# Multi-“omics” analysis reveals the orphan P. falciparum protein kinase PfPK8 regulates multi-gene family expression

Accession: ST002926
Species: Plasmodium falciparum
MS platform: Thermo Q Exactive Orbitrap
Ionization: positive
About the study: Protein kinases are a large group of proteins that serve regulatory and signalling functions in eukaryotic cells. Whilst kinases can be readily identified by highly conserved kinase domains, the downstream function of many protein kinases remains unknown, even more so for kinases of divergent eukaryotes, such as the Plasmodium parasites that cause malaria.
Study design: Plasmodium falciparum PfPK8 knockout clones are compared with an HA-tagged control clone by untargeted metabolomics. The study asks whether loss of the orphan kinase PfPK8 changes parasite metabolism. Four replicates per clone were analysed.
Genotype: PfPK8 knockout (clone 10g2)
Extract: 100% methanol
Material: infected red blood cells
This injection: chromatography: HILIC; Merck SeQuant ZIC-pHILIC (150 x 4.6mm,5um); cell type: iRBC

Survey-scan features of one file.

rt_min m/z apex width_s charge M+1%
14.09 167.034 2.9e5 11 - -
14.09 1100.271 2.7e5 6 2 102
14.09 339.186 2.5e5 12 - -
14.09 142.032 2.2e5 13 - -
14.09 107.911 2.0e5 11 - -
14.09 214.119 1.4e5 11 - -
14.09 174.087 1.3e5 12 - -
14.10 231.140 7.2e5 14 - -
14.10 340.216 4.8e5 13 - -
14.10 166.050 4.6e5 41 - -
14.10 162.022 4.5e5 15 - -
14.10 245.059 3.4e5 11 - -
14.10 244.154 3.0e5 10 - -
14.10 212.074 2.2e5 11 - -
14.10 453.276 2.1e5 3 - -
14.12 179.048 1.3e6 15 - -
14.12 299.712 3.1e5 25 - -
14.12 1125.740 2.9e5 9 - -
14.12 216.159 2.8e5 24 - -
14.12 284.222 2.5e5 21 - -
14.13 922.258 3.9e5 10 1 78
14.13 816.703 3.5e5 43 - -
14.13 220.101 2.4e5 7 - -
14.13 947.231 1.9e5 8 - -
14.15 519.179 4.8e5 22 - -
14.15 213.090 3.6e5 10 - -
14.15 309.132 3.1e5 4 - -
14.15 242.630 1.9e5 12 - -
14.15 876.201 1.7e5 7 - -
14.15 703.575 1.6e5 11 - -
14.16 439.194 3.6e5 12 - -
14.16 441.345 2.3e5 10 - -
14.18 520.176 3.6e5 12 - -
14.18 993.179 2.4e5 9 - -
14.18 365.112 1.8e5 11 - -
14.20 239.139 8.8e5 11 1 8
14.20 361.227 7.2e5 11 - -
14.20 505.262 4.7e5 13 - -
14.20 304.114 3.5e5 10 - -
14.20 177.091 2.6e5 13 - -
14.20 456.208 2.4e5 11 - -
14.20 231.641 2.1e5 7 - -
14.20 875.701 2.0e5 7 - -
14.20 300.084 1.5e5 26 - -
14.21 780.204 7.0e5 10 1 29
14.21 637.156 6.7e5 13 1 33
14.21 100.112 2.8e5 6 - -
14.21 145.049 2.5e5 5 - -
14.21 302.565 2.3e5 9 - -
14.21 204.123 1.6e5 16 - -
14.21 340.717 1.6e5 17 - -
14.21 86.096 1.3e5 15 - -
14.21 239.128 1.3e5 14 - -
14.23 491.157 3.3e5 16 - -
14.23 184.056 3.0e5 9 - -
14.23 526.374 2.1e5 23 - -
14.23 653.128 1.4e5 9 - -
14.23 265.180 1.4e5 11 - -
14.23 733.150 1.3e5 7 - -
14.25 802.183 2.2e5 7 - -
14.25 101.071 2.0e5 4 - -
14.25 163.071 1.5e5 6 - -
14.25 531.277 1.4e5 8 - -
14.25 682.521 1.3e5 15 - -
14.25 790.626 1.3e5 36 - -
14.25 475.326 1.3e5 10 - -
14.26 346.047 8.4e5 20 - -
14.26 430.193 5.8e5 11 1 22
14.26 470.144 3.3e5 13 - -
14.26 114.055 3.0e5 13 - -
14.26 339.251 2.6e5 15 - -
14.26 347.249 1.6e5 9 - -
14.26 260.170 1.6e5 11 - -
14.26 132.965 1.6e5 9 - -
14.26 143.070 1.2e5 13 - -
14.26 210.089 1.2e5 6 - -
14.26 216.179 1.2e5 12 - -
14.26 113.054 1.2e5 7 - -
14.28 180.087 1.1e6 10 - -
14.28 252.108 6.7e5 11 - -
14.28 179.107 4.8e5 32 - -
14.28 203.053 4.7e5 10 - -
14.28 276.119 4.3e5 12 - -
14.28 251.164 3.0e5 7 - -
14.28 167.034 2.7e5 9 - -
14.28 300.129 2.4e5 5 - -
14.28 130.967 2.3e5 9 - -
14.28 219.027 2.1e5 4 - -
14.28 626.662 1.7e5 7 - -
14.28 229.155 1.6e5 7 - -
14.28 129.055 1.3e5 10 - -
14.28 257.150 1.2e5 9 - -
14.29 148.072 7.2e5 6 - -
14.29 518.293 5.0e5 13 1 37
14.29 340.225 3.0e5 8 - -
14.29 266.142 2.9e5 12 2 39
14.29 86.060 2.5e5 11 - -
14.29 132.051 2.4e5 7 - -
14.29 232.154 2.2e5 24 - -
14.29 196.133 1.9e5 9 - -
14.29 340.805 1.7e5 13 - -
14.29 188.128 1.6e5 9 - -
14.29 453.411 1.5e5 8 - -
14.29 184.052 1.5e5 9 - -
14.29 389.255 1.3e5 4 - -
14.29 269.194 1.2e5 8 - -
14.29 393.289 1.2e5 11 - -
14.31 495.102 8.7e5 12 1 21
14.31 132.054 3.2e5 9 - -
14.31 511.075 2.1e5 6 - -
14.31 245.205 2.0e5 8 - -
14.31 789.617 1.7e5 13 - -
14.31 215.129 1.7e5 5 - -
14.31 420.057 1.5e5 6 - -
14.31 378.212 1.4e5 12 - -
14.31 748.580 1.3e5 8 - -
14.31 157.086 1.2e5 18 - -
14.32 343.154 1.7e5 6 - -
14.32 701.494 1.4e5 13 - -
14.32 347.050 1.2e5 16 - -
14.34 258.139 6.6e5 14 - -
14.34 317.154 4.7e5 13 - -
14.34 258.073 3.7e5 8 - -
14.34 148.040 3.6e5 5 - -
14.34 258.065 2.0e5 11 - -
14.34 233.113 1.9e5 4 - -
14.34 133.063 1.8e5 14 - -
14.34 133.086 1.7e5 23 - -
14.34 462.348 1.6e5 9 - -
14.36 280.092 5.6e5 11 - -
14.36 120.074 3.2e5 6 - -
14.36 219.134 2.9e5 15 - -
14.36 279.119 2.8e5 8 - -
14.36 187.126 1.3e5 40 - -
14.36 349.766 1.3e5 21 - -
14.36 296.066 1.2e5 12 - -
14.36 88.076 1.2e5 27 - -
14.38 132.056 4.3e5 9 - -
14.38 384.151 1.3e5 15 - -
14.41 227.064 4.4e5 8 - -
14.41 323.164 2.7e5 7 - -
14.41 243.038 1.7e5 7 - -
14.41 768.549 1.6e5 11 - -
14.41 153.091 1.3e5 12 - -
14.42 130.061 2.5e5 11 - -
14.42 265.180 1.9e5 5 - -
14.42 526.874 1.7e5 15 - -
14.42 190.107 1.7e5 9 - -
14.42 336.048 1.5e5 17 - -
14.44 152.032 1.8e5 14 - -
14.45 121.069 1.0e6 13 - -
14.45 149.058 7.4e5 12 - -
14.45 198.089 6.7e5 13 - -
14.45 231.170 4.5e5 22 - -
14.45 352.135 4.1e5 11 - -
14.45 223.097 4.1e5 41 - -
14.45 131.034 3.6e5 6 - -
14.45 300.204 3.1e5 7 - -
14.45 125.000 2.7e5 15 - -
14.45 359.193 2.2e5 8 - -
14.45 359.148 2.1e5 13 - -
14.45 761.587 2.1e5 8 - -
14.45 454.849 2.0e5 5 - -
14.45 480.114 1.8e5 8 - -
14.45 419.315 1.7e5 10 - -
14.47 100.076 8.1e5 38 - -
14.47 186.016 5.1e5 16 - -
14.47 432.220 5.0e5 11 - -
14.47 219.098 4.3e5 13 - -
14.47 213.026 3.9e5 8 - -
14.47 245.186 2.6e5 30 - -
14.47 573.251 2.6e5 11 - -
14.47 763.228 2.2e5 10 - -
14.47 317.081 2.0e5 15 - -
14.47 791.562 1.7e5 15 - -
14.47 120.059 1.6e5 3 - -
14.47 180.101 1.5e5 13 - -
14.49 328.111 3.4e5 11 - -
14.49 148.105 3.1e5 15 - -
14.49 201.087 2.5e5 6 - -
14.49 100.112 2.5e5 8 - -
14.49 130.039 2.3e5 11 - -
14.49 431.261 1.7e5 13 - -
14.49 703.575 1.4e5 6 - -
14.49 339.078 1.4e5 15 - -
14.49 763.602 1.3e5 26 - -
14.49 192.025 1.3e5 17 - -
14.49 332.258 1.2e5 8 - -
14.50 148.081 7.4e5 6 - -
14.50 317.097 4.1e5 11 - -
14.50 148.111 3.4e5 10 - -
14.50 403.193 2.4e5 10 - -
14.50 213.160 1.7e5 15 - -
14.50 344.086 1.4e5 8 - -
14.50 143.070 1.3e5 10 - -
14.50 355.223 1.2e5 11 - -
14.52 447.026 3.4e5 10 - -
14.52 190.082 3.2e5 11 - -
14.52 287.064 2.0e5 11 - -
14.52 171.046 1.5e5 9 - -
